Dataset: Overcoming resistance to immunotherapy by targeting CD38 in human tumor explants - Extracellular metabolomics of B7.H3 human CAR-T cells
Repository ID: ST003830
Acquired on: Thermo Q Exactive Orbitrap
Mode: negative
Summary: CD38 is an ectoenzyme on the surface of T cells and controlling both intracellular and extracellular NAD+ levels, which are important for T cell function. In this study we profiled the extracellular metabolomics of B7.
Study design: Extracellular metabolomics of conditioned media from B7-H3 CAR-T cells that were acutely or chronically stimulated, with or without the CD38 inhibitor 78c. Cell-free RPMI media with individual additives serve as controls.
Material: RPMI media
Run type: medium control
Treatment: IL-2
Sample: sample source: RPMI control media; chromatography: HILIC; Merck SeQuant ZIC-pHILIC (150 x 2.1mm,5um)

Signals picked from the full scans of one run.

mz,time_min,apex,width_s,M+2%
124.040,10.94,1.1e6,233,-
200.986,10.94,9.4e5,10,-
285.018,10.94,8.0e5,9,-
434.864,10.94,4.7e5,10,-
321.026,10.94,4.1e5,18,-
369.031,10.94,3.6e5,14,-
359.119,10.94,3.2e5,8,-
425.074,10.94,3.1e5,9,-
511.110,10.94,3.1e5,14,-
298.926,10.94,2.9e5,12,-
351.073,10.94,2.8e5,7,-
217.029,10.94,2.7e5,13,-
203.000,10.94,2.5e5,10,-
196.894,10.96,2.6e6,14,-
379.068,10.96,1.5e6,8,-
279.071,10.96,1.5e6,13,-
397.079,10.96,1.1e6,12,-
179.047,10.96,8.9e5,9,-
170.993,10.96,7.8e5,12,-
323.061,10.96,7.1e5,17,-
178.884,10.96,6.7e5,13,-
321.063,10.96,6.3e5,9,-
179.062,10.96,5.2e5,9,-
201.038,10.96,4.2e5,9,-
283.029,10.96,4.1e5,12,-
225.061,10.96,4.0e5,10,-
378.072,10.96,3.9e5,9,-
293.068,10.96,3.8e5,8,-
345.057,10.96,3.5e5,12,-
261.061,10.96,3.3e5,15,-
221.012,10.96,2.8e5,12,-
261.007,10.98,1.8e6,8,-
140.983,10.98,1.5e6,9,-
142.998,10.98,6.6e5,12,-
316.937,10.98,6.3e5,10,-
252.924,10.98,5.3e5,29,-
360.944,10.98,4.0e5,12,-
293.051,10.98,3.7e5,15,-
367.068,10.98,3.3e5,15,-
230.996,10.98,3.3e5,12,-
259.045,10.98,3.2e5,16,-
396.083,10.98,3.1e5,8,-
179.066,10.98,2.9e5,8,-
407.083,10.98,2.7e5,23,-
629.089,11.00,1.2e6,12,-
469.203,11.00,6.5e5,16,-
749.050,11.00,4.6e5,9,-
461.057,11.00,4.4e5,12,-
165.019,11.00,4.4e5,71,-
243.014,11.00,2.4e5,9,-
302.051,11.02,5.9e5,35,-
380.063,11.02,4.7e5,9,-
341.072,11.02,3.6e5,38,-
307.030,11.02,3.5e5,13,-
284.040,11.02,3.0e5,10,-
229.035,11.02,2.7e5,14,-
124.988,11.02,2.5e5,10,-
431.046,11.02,2.4e5,12,-
531.110,11.04,2.0e6,12,-
245.030,11.04,1.1e6,10,-
185.009,11.04,1.0e6,10,-
257.030,11.04,4.7e5,13,-
201.004,11.04,4.4e5,14,-
727.066,11.04,2.9e5,10,-
194.905,11.04,2.7e5,12,-
395.063,11.06,1.5e6,13,-
319.030,11.06,1.0e6,10,-
146.993,11.06,7.5e5,8,-
267.107,11.06,7.0e5,12,-
149.009,11.06,6.9e5,9,-
476.072,11.06,6.1e5,9,-
651.070,11.06,5.0e5,9,-
394.067,11.06,4.9e5,12,-
353.053,11.06,3.9e5,10,-
553.092,11.06,3.8e5,12,-
249.061,11.06,3.3e5,8,-
367.052,11.06,2.4e5,6,-
131.082,11.08,2.2e6,13,-
477.068,11.08,2.0e6,9,-
217.035,11.08,8.5e5,12,-
455.115,11.08,6.1e5,12,-
247.045,11.08,5.2e5,8,-
769.301,11.08,3.8e5,8,-
867.279,11.08,3.5e5,7,-
334.046,11.08,2.5e5,8,-
156.077,11.08,2.4e5,9,-
287.135,11.08,2.3e5,16,-
406.031,11.10,1.4e6,21,-
424.041,11.10,9.0e5,7,-
135.023,11.10,7.9e5,13,-
671.322,11.10,7.0e5,8,-
439.130,11.10,3.9e5,13,-
371.134,11.10,3.5e5,12,-
275.135,11.11,3.0e5,13,-
335.178,11.11,2.9e5,8,-
392.015,11.13,1.8e6,14,-
663.138,11.13,4.2e5,13,-
317.146,11.13,2.7e5,16,-
72.993,11.13,2.6e5,22,-
641.157,11.15,1.1e6,9,-
135.012,11.15,2.9e5,10,-
543.178,11.17,2.0e6,9,-
134.987,11.17,3.6e5,21,-
565.160,11.17,2.9e5,12,-
405.127,11.17,2.9e5,15,-
469.063,11.19,1.1e6,17,-
88.988,11.19,1.0e6,5,-
145.098,11.19,7.9e5,14,-
416.039,11.19,4.6e5,16,-
217.119,11.19,3.8e5,14,-
108.045,11.19,3.7e5,93,-
72.993,11.19,3.7e5,13,-
278.056,11.19,3.7e5,13,-
468.067,11.19,3.2e5,16,-
773.185,11.19,2.7e5,10,-
437.017,11.21,1.6e6,13,-
279.052,11.21,1.4e6,15,-
91.022,11.21,5.4e5,318,-
105.757,11.21,4.3e5,13,-
152.986,11.21,2.9e5,13,-
351.037,11.23,2.6e6,18,-
228.996,11.23,1.8e6,23,-
307.047,11.23,1.7e6,13,-
117.019,11.23,1.5e6,29,-
456.992,11.23,1.2e6,14,-
326.973,11.23,9.5e5,16,-
378.036,11.23,7.7e5,20,-
350.041,11.23,7.2e5,18,-
306.051,11.23,4.8e5,13,-
161.026,11.23,3.9e5,18,-
294.082,11.23,3.0e5,14,-
423.253,11.23,2.9e5,12,-
135.024,11.25,1.5e6,22,-
422.998,11.25,1.4e6,13,-
135.025,11.25,1.4e6,12,-
76.970,11.25,1.3e6,89,-
157.011,11.25,1.1e6,17,-
422.983,11.25,5.9e5,14,-
135.036,11.27,1.2e6,13,-
328.937,11.27,1.0e6,23,-
96.977,11.27,6.7e5,78,-
135.038,11.27,6.0e5,14,-
458.999,11.27,5.0e5,14,-
135.047,11.27,3.6e5,9,-
417.064,11.27,2.7e5,12,-
176.020,11.29,5.8e5,12,-
135.013,11.29,2.4e5,16,-
338.072,11.31,1.4e6,15,-
390.954,11.31,8.1e5,23,-
201.135,11.31,6.5e5,16,-
135.045,11.31,4.8e5,192,-
352.040,11.31,3.1e5,16,-
123.902,11.31,2.9e5,62,-
183.029,11.31,2.5e5,22,-
171.029,11.31,2.5e5,34,-
306.939,11.33,1.1e6,22,-
392.027,11.33,7.2e5,9,-
346.947,11.33,6.8e5,27,-
309.991,11.33,6.5e5,23,-
231.109,11.33,6.0e5,12,-
310.988,11.34,2.2e6,28,-
178.050,11.34,1.8e6,10,-
239.003,11.34,1.1e6,35,-
363.037,11.34,8.0e5,17,-
273.024,11.34,7.4e5,25,-
99.008,11.34,7.3e5,35,-
220.976,11.34,5.4e5,10,-
116.928,11.34,5.3e5,42,-
177.004,11.34,4.8e5,14,-
397.079,11.34,4.6e5,9,-
321.046,11.34,4.3e5,17,-
313.019,11.34,4.2e5,10,-
348.955,11.34,3.6e5,26,-
179.019,11.38,2.9e5,14,-
221.030,11.38,2.7e5,24,-
451.089,11.38,2.4e5,12,-
380.063,11.40,7.8e5,19,-
387.969,11.42,3.1e5,24,-
238.007,11.42,3.0e5,29,-
388.965,11.44,1.3e6,22,-
353.052,11.44,3.9e5,16,-
267.035,11.44,3.3e5,13,-
201.051,11.46,4.6e5,9,-
432.091,11.46,3.6e5,12,-
247.045,11.46,3.6e5,12,-
379.067,11.46,3.2e5,21,-
255.014,11.46,2.9e5,16,-
261.061,11.46,2.4e5,28,-
425.080,11.48,7.1e5,10,-
293.051,11.48,6.2e5,23,-
505.063,11.48,2.7e5,18,-
327.032,11.48,2.6e5,13,-
249.061,11.48,2.4e5,14,-
118.998,11.52,1.4e6,3,-
316.980,11.52,3.5e5,25,-
466.942,11.52,2.8e5,23,-
665.215,11.52,2.6e5,19,-
523.074,11.54,1.0e6,14,-
341.072,11.54,7.5e5,12,-
275.088,11.54,5.1e5,9,-
